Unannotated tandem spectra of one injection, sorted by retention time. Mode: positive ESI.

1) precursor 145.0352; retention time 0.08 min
strong (>30%): 84.9598 122.0192
medium (5-30%): 102.9702 120.9808 99.0440 121.9662 97.0076
weak (<5%): 56.9653 71.0493 85.9631

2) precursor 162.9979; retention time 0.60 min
strong (>30%): 139.9821 116.9661 84.9598
medium (5-30%): 105.0335 80.9452 140.0298 102.9701
weak (<5%): 98.9553 120.9809 140.9814

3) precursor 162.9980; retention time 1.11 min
strong (>30%): 139.9821 116.9661 84.9597
medium (5-30%): 80.9452 105.0335 140.0295 102.9702 140.9816
weak (<5%): 98.9552 120.9805

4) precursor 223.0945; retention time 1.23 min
strong (>30%): 155.9747 223.0940 200.9724 177.9565 113.9634 159.9692 141.9588 156.9824
medium (5-30%): 176.9803 131.9742

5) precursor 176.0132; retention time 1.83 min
strong (>30%): 128.9507 146.9612 125.0025 135.9453 153.9558
medium (5-30%): 55.9348 151.9373 125.9611 106.9920 88.9685

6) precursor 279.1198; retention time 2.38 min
strong (>30%): 279.1202 204.0442
medium (5-30%): 149.0234 124.0869 156.0114 80.9482 108.0445 84.9596
weak (<5%): 120.0811 237.9086

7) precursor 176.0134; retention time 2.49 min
strong (>30%): 125.0024 128.9507 146.9612 153.9555
medium (5-30%): 106.9919 55.9349 135.9453 97.0076 151.9378 88.9682

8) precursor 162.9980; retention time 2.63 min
strong (>30%): 139.9821 116.9661
medium (5-30%): 84.9597 140.0295 105.0334 80.9451 102.9702
weak (<5%): 98.9553 140.9815 120.9807

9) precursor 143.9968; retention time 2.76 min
strong (>30%): 84.9598 79.0181 88.0232 122.0192
medium (5-30%): 102.9703 120.9808 56.9653 70.0129 120.0237
weak (<5%): 97.0076

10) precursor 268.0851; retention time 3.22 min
strong (>30%): 245.0694 263.0800 227.0591
medium (5-30%): 171.0331
weak (<5%): 189.0433 246.0726 209.0483 209.1169

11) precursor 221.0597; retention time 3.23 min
strong (>30%): 175.0278 193.0383
medium (5-30%): 177.0910 56.9653 157.0167 90.9766
weak (<5%): 198.0439

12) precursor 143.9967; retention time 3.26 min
strong (>30%): 79.0180 84.9598 88.0232
medium (5-30%): 122.0192 102.9702 56.9652 70.0128 120.9807 120.0235
weak (<5%): 97.0077

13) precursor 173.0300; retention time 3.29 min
strong (>30%): 150.0142 122.0191
medium (5-30%): 149.9404 148.9770 132.0035 130.9664 99.0033 90.9032 131.9297 125.9611

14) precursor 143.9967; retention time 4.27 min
strong (>30%): 79.0180 88.0232
medium (5-30%): 84.9598 122.0192 56.9652 70.0128 102.9702
weak (<5%): 97.0284 120.9808 121.9660

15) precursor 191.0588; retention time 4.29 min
strong (>30%): 167.9769 139.9822 140.0295 168.0251 116.9662
medium (5-30%): 167.9513 150.0138 105.9632 128.0192 166.9878

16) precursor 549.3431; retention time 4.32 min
strong (>30%): 300.1822 299.1723 549.3422
medium (5-30%): 301.1850 425.2634
weak (<5%): 142.0704 60.9010

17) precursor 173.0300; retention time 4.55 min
strong (>30%): 150.0142 122.0192
medium (5-30%): 149.9404 132.0035 148.9769 99.0032 90.9031 131.9298 130.9664
weak (<5%): 125.9611

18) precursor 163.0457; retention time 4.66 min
strong (>30%): 140.0296 105.0335 139.9820 163.0460 116.9660 84.9597
medium (5-30%): 80.9453 100.0244 138.0342
weak (<5%): 118.0346

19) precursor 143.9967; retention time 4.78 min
strong (>30%): 79.0180 88.0232
medium (5-30%): 84.9598 56.9652 70.0128 122.0192
weak (<5%): 121.9661 102.9702 97.0284 120.9806

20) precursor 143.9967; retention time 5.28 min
strong (>30%): 79.0180 88.0232
medium (5-30%): 56.9653 70.0128 84.9598 122.0192
weak (<5%): 121.9661 97.0285 102.9701 81.0144

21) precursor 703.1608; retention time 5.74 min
strong (>30%): 389.0461 407.0571 197.0118 149.0599
medium (5-30%): 215.0219 267.0539 390.0508 105.0336
weak (<5%): 285.0635 353.0687

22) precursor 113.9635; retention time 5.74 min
strong (>30%): 71.0294
medium (5-30%): 80.0345 72.9374 90.0007 91.0009 99.0060
weak (<5%): 100.0242 90.9477 100.0060 55.0183

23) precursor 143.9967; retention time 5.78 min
strong (>30%): 79.0180 88.0231
medium (5-30%): 70.0128 56.9652 84.9597 121.9660 122.0192
weak (<5%): 97.0283 81.0144

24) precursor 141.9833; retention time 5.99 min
strong (>30%): 79.0181 88.0232
medium (5-30%): 70.0128 56.9653
weak (<5%): 97.0285 112.0869 118.9674

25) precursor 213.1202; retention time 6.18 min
strong (>30%): 149.9406
medium (5-30%): 131.9294 88.0759 167.9513 148.9442 90.9036 172.9567
weak (<5%): 130.9335 84.9598 107.0863

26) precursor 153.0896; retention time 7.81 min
strong (>30%): 88.0042 111.0791 89.0019 97.0095 98.0072 110.0712
medium (5-30%): 100.0143 111.0201 112.0178 115.9639

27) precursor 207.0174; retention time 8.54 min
strong (>30%): 115.9640 133.9746
medium (5-30%): 184.0014 165.1136 156.9906 165.9910 84.9597
weak (<5%): 116.9721 148.0866 143.9966

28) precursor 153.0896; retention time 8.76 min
strong (>30%): 88.0043 89.0020 97.0095 98.0072 100.0142
medium (5-30%): 112.0179 111.0202 115.9640 101.0110 117.9594

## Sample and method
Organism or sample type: Homo sapiens
Acquired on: Q Exactive
Study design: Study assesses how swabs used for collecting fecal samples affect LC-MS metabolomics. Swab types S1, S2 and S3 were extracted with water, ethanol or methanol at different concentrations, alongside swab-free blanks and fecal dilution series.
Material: feces
Dilution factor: DF100
Method: C18 RP-UHPLC Q Exactive positive
Dose: 1 mg feces
Data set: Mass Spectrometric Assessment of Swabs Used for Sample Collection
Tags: Swab, metabolomics, GNPS, feces
Accession: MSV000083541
